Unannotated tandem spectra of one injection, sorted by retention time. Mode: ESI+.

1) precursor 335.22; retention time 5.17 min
335.2185 (100.0), 95.0859 (7.9), 81.0702 (7.8), 317.2109 (6.4), 107.0856 (6.4), 71.0859 (5.9), 109.1014 (5.3), 163.0750 (5.3), 315.8574 (5.0), 189.0073 (4.8), 145.1003 (4.6), 289.2562 (4.4), 55.0548 (4.4), 67.0549 (4.3), 105.0701 (4.3), 127.8437 (4.1), 119.0849 (4.1), 185.0075 (3.8)

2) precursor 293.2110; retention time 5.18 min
151.1116 (100.0), 95.0495 (91.9), 293.2107 (79.6), 81.0703 (51.1), 275.2000 (49.5), 95.0859 (45.2), 93.0702 (38.9), 69.0704 (36.2), 67.0548 (34.9), 133.1012 (33.5), 149.0961 (32.4), 107.0857 (32.1), 163.1116 (28.5), 105.0702 (26.1), 109.1013 (26.0), 71.0860 (25.3), 147.1168 (25.1), 121.1011 (24.0)

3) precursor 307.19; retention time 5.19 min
179.1065 (100.0), 97.0650 (30.3), 57.0706 (30.0), 83.0859 (22.3), 81.0703 (22.3), 71.0861 (19.7), 191.1066 (19.3), 279.1013 (18.6), 95.0859 (16.7), 69.0704 (16.0), 139.0754 (15.8), 55.0185 (14.7), 55.0549 (14.4), 67.0549 (13.9), 93.0701 (13.4), 99.0808 (12.7), 109.1014 (12.4), 149.0960 (12.0)

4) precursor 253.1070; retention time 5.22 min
193.0857 (100.0), 195.0649 (87.3), 210.0883 (79.2), 133.0647 (72.5), 178.0623 (65.0), 194.0931 (60.3), 179.0700 (57.2), 207.0648 (49.3), 167.0701 (45.6), 223.0598 (42.3), 222.0881 (40.4), 57.0705 (38.3), 221.0804 (36.5), 71.0861 (29.8), 81.0703 (29.6), 206.0571 (27.4), 151.0754 (25.2), 225.1111 (24.8)

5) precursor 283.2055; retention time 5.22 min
283.2051 (100.0), 199.1115 (66.5), 69.0704 (45.0), 213.1272 (44.5), 83.0859 (30.3), 187.1115 (28.3), 57.0705 (24.5), 81.0703 (24.4), 95.0858 (23.5), 227.1426 (22.9), 201.1272 (22.2), 97.1014 (21.7), 147.0800 (20.4), 55.0549 (19.4), 161.0959 (19.1), 173.0957 (17.7), 109.1013 (17.4), 185.0958 (16.4)

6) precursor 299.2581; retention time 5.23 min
81.0703 (100.0), 69.0705 (90.9), 95.0859 (86.4), 57.0706 (86.3), 83.0859 (82.9), 71.0861 (72.5), 97.1015 (71.6), 109.1014 (51.8), 55.0549 (44.9), 67.0548 (39.0), 123.1170 (30.8), 107.0856 (30.7), 85.1015 (29.9), 147.1162 (28.8), 121.1012 (27.7), 133.1009 (26.3), 111.1167 (25.6), 284.0681 (24.5)

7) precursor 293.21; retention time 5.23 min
165.1273 (100.0), 95.0495 (88.7), 151.1116 (84.6), 293.2110 (72.3), 81.0704 (68.3), 95.0859 (62.6), 163.1117 (53.4), 67.0548 (46.3), 69.0705 (37.6), 149.0961 (37.1), 93.0703 (34.8), 55.0549 (33.7), 107.0859 (33.1), 71.0861 (32.6), 121.1013 (29.1), 79.0548 (29.1), 119.0857 (28.2), 275.2006 (27.8)

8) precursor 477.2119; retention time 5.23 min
231.1014 (100.0), 222.0885 (64.3), 192.0780 (58.7), 203.1065 (58.2), 212.0678 (46.6), 232.1085 (45.8), 227.0911 (37.5), 193.0855 (26.3), 223.0955 (21.2), 217.0858 (20.7), 197.0808 (19.0), 241.1070 (18.8), 263.1276 (16.7), 226.0833 (16.2), 195.1017 (14.9), 207.0653 (14.6), 236.1038 (14.1), 185.0806 (13.7)

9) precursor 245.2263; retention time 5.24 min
245.2262 (100.0), 133.1011 (86.6), 147.1167 (69.5), 119.0856 (67.5), 161.1323 (61.9), 95.0859 (53.0), 81.0703 (49.2), 175.1480 (43.0), 105.0701 (42.7), 121.1013 (41.1), 91.0546 (37.1), 93.0702 (36.6), 109.1014 (32.5), 107.0857 (30.6), 67.0548 (29.6), 149.1323 (27.5), 163.1480 (27.1), 135.1167 (25.0)

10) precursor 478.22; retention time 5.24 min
231.1014 (100.0), 222.0885 (69.5), 232.1070 (62.2), 192.0780 (60.8), 203.1066 (58.4), 212.0678 (53.8), 227.0910 (42.3), 223.0943 (31.8), 193.0844 (28.1), 217.0856 (26.8), 197.0808 (22.4), 226.0835 (19.2), 207.0649 (18.6), 233.1132 (18.2), 167.0703 (17.7), 204.1098 (17.0), 241.1067 (17.0), 197.0443 (16.5)

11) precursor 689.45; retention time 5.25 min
389.1831 (100.0), 391.1987 (68.1), 373.1883 (58.3), 371.1726 (56.5), 189.0054 (36.5), 201.0418 (26.8), 372.1897 (19.0), 230.0440 (16.4), 301.0940 (14.1), 353.1731 (12.9), 173.0107 (11.9), 354.1809 (11.9), 390.1871 (11.3), 174.9901 (11.0), 273.0628 (10.8), 177.0055 (10.3), 229.0361 (10.2), 170.9943 (9.5)

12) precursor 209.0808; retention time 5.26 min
149.0597 (100.0), 167.0702 (48.2), 177.0545 (47.7), 121.0649 (46.0), 209.0806 (34.4), 117.9596 (18.6), 106.0415 (16.1), 163.0753 (14.9), 91.0546 (13.0), 178.0619 (12.5), 181.0858 (11.9), 168.0777 (11.8), 103.0545 (11.7), 93.0703 (9.3), 150.0629 (8.4), 79.0547 (8.0), 166.0625 (7.6), 81.0705 (7.3)

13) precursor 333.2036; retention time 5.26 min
333.2034 (100.0), 95.0856 (2.7), 191.8436 (2.2), 225.0027 (1.8), 177.7971 (1.8), 285.7769 (1.8), 97.1015 (1.6), 74.8814 (1.6)

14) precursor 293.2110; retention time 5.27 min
165.1273 (100.0), 95.0495 (64.4), 81.0703 (42.8), 95.0859 (39.8), 163.1115 (36.7), 93.0702 (34.4), 67.0548 (31.0), 151.1116 (29.3), 55.0549 (24.6), 85.1016 (23.6), 79.0547 (23.1), 166.1306 (22.8), 69.0704 (22.7), 71.0861 (22.6), 107.0857 (21.9), 181.1221 (19.9), 121.1012 (19.8), 149.0959 (18.8)

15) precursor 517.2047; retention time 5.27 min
261.0731 (100.0), 231.0626 (59.7), 246.0861 (56.9), 276.0965 (28.2), 235.0573 (11.2), 262.0770 (8.6), 247.0895 (5.1), 232.0659 (4.5), 277.1009 (4.0)

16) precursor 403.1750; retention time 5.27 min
235.0963 (100.0), 177.0545 (90.0), 165.0909 (70.9), 149.0594 (61.0), 194.0936 (60.5), 133.0646 (52.8), 121.0648 (49.3), 167.0701 (46.7), 209.0807 (40.2), 161.0595 (31.2), 193.0857 (27.8), 195.0654 (22.8), 178.0621 (21.1), 137.0596 (20.6), 236.1001 (19.8), 183.0651 (19.2), 181.0853 (19.1), 105.0701 (18.7)

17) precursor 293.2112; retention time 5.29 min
137.0960 (100.0), 165.1273 (69.2), 95.0495 (67.0), 151.1116 (46.0), 81.0703 (39.7), 163.1114 (33.2), 57.0705 (31.6), 95.0859 (31.4), 293.2106 (27.6), 93.0702 (25.2), 67.0548 (24.5), 55.0549 (20.9), 69.0705 (20.8), 107.0857 (20.3), 275.2005 (20.3), 149.0958 (19.0), 79.0547 (17.4), 109.1014 (16.9)

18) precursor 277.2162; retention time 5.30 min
93.0702 (100.0), 107.0857 (65.9), 121.1012 (64.5), 135.1167 (58.3), 79.0547 (56.9), 81.0703 (40.7), 95.0858 (29.8), 67.0548 (26.8), 149.1323 (25.6), 133.1010 (18.4), 55.0549 (16.8), 277.2161 (16.3), 69.0704 (16.2), 105.0701 (14.5), 109.1013 (14.2), 83.0859 (13.0), 119.0856 (12.3), 91.0545 (12.2)

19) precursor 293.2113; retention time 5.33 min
293.2111 (100.0), 95.0496 (40.4), 165.1275 (24.5), 81.0704 (20.7), 151.1118 (18.3), 67.0549 (17.2), 95.0859 (15.9), 85.1017 (14.7), 93.0703 (13.9), 57.0706 (13.7), 107.0859 (13.3), 163.1117 (13.2), 69.0705 (13.1), 149.0962 (12.9), 55.0550 (11.7), 79.0548 (11.6), 109.1015 (11.4), 83.0860 (10.0)

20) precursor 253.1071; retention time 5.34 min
193.0860 (100.0), 133.0648 (83.3), 207.0653 (66.4), 178.0624 (55.3), 210.0887 (53.2), 195.0652 (51.5), 222.0885 (50.5), 221.0812 (42.3), 179.0700 (39.0), 206.0576 (31.9), 223.0601 (28.7), 194.0929 (26.5), 95.0860 (23.6), 191.0340 (22.6), 163.0389 (21.5), 81.0704 (20.8), 167.0701 (19.7), 161.0600 (19.0)

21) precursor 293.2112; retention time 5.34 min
95.0495 (100.0), 293.2110 (90.4), 163.1116 (34.9), 149.0961 (30.4), 57.0706 (25.7), 81.0704 (23.8), 179.1429 (19.3), 55.0549 (19.2), 151.1118 (17.9), 93.0703 (17.7), 95.0859 (17.2), 79.0548 (17.0), 67.0548 (16.7), 83.0861 (15.6), 107.0859 (15.1), 247.2052 (13.9), 223.1330 (13.5), 145.1012 (13.2)

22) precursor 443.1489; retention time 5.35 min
443.1492 (100.0), 428.1253 (22.4), 427.1178 (9.9), 399.1229 (9.8), 410.1151 (9.0), 382.1199 (8.3), 429.1293 (4.1), 400.1271 (2.4), 411.1199 (2.0), 413.1014 (1.9), 383.1252 (1.1), 414.1078 (0.9)

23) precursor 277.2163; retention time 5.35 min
93.0702 (100.0), 135.1167 (70.4), 107.0857 (62.3), 121.1012 (58.4), 79.0547 (54.3), 81.0703 (39.2), 67.0548 (29.7), 95.0858 (29.5), 149.1324 (27.3), 69.0704 (19.9), 109.1014 (19.9), 55.0549 (16.5), 119.0855 (16.3), 133.1011 (16.2), 277.2158 (14.8), 105.0701 (14.1), 147.1165 (13.6), 91.0545 (11.6)

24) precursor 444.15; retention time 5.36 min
444.1520 (100.0), 428.1241 (39.6), 429.1283 (20.8), 427.1173 (18.1), 399.1220 (18.0), 410.1144 (15.9), 382.1196 (14.8), 411.1184 (10.9), 400.1258 (9.4), 383.1224 (7.6), 413.0998 (3.9), 430.1320 (2.9), 414.1060 (2.5), 401.1326 (1.4), 95.0859 (1.3)

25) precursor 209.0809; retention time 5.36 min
149.0597 (100.0), 167.0702 (46.7), 177.0546 (44.7), 121.0650 (43.2), 209.0807 (33.3), 163.0752 (15.5), 106.0416 (15.0), 103.0545 (13.5), 117.9597 (12.7), 178.0619 (12.1), 91.0546 (11.3), 181.0858 (10.8), 134.0362 (8.5), 119.0494 (8.0), 166.0623 (7.9), 148.0519 (7.5), 153.0909 (7.3), 93.0339 (7.3)

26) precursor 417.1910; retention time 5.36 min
347.1124 (100.0), 348.1158 (38.0), 190.0988 (27.2), 373.1280 (25.9), 205.1222 (25.5), 374.1316 (12.2), 332.0890 (11.4), 224.1040 (9.0), 179.0704 (8.7), 209.0809 (7.9), 165.0910 (7.5), 177.0546 (7.2), 191.1022 (7.2), 206.1255 (6.3), 341.1019 (6.1), 317.0656 (5.6), 195.1015 (5.2), 387.1428 (5.0)

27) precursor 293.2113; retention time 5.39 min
151.1117 (100.0), 293.2109 (70.2), 95.0495 (53.0), 81.0704 (25.8), 57.0706 (23.8), 179.1431 (20.0), 152.1151 (19.1), 95.0859 (18.4), 67.0549 (17.8), 93.0703 (17.3), 149.0961 (16.7), 71.0861 (15.6), 163.1117 (14.2), 55.0549 (13.9), 107.0858 (12.6), 79.0547 (11.9), 247.2054 (11.5), 109.1014 (11.2)

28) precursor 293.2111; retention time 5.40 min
293.2109 (100.0), 151.1117 (77.2), 95.0495 (37.3), 81.0704 (16.4), 57.0706 (14.7), 149.0960 (12.8), 71.0862 (12.7), 95.0859 (11.9), 179.1430 (11.9), 247.2052 (11.6), 163.1118 (10.5), 55.0549 (9.8), 67.0548 (9.8), 107.0857 (8.4), 93.0703 (8.4), 121.1013 (8.1), 69.0704 (7.9), 79.0547 (7.7)

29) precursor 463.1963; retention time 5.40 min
209.0807 (100.0), 224.1042 (96.6), 177.0546 (54.9), 211.0962 (50.5), 183.1015 (46.5), 179.0704 (42.0), 195.1015 (22.9), 149.0598 (22.0), 57.0342 (19.9), 183.0654 (17.8), 239.0917 (17.5), 163.0753 (17.4), 152.0828 (17.3), 151.0752 (16.4), 207.0650 (13.4), 193.0869 (11.9), 196.0721 (11.9), 225.1092 (11.7)

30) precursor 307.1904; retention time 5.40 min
163.0753 (100.0), 191.1066 (48.9), 219.1381 (35.7), 71.0861 (19.6), 79.0547 (15.1), 99.0808 (14.7), 81.0703 (13.0), 67.0549 (12.9), 71.0497 (10.9), 95.0860 (10.6), 107.0858 (10.5), 125.0963 (10.3), 289.1778 (9.8), 97.1016 (9.1), 243.1746 (9.1), 93.0704 (9.0), 109.1015 (8.3), 123.0808 (7.7)

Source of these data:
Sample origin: Euphorbiaceae
Mass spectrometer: Q-Exactive Plus
Preparation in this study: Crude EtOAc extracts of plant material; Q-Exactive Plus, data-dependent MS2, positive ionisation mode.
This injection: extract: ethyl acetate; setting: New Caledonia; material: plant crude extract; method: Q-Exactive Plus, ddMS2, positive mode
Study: New Caledonian Euphorbiaceae part1
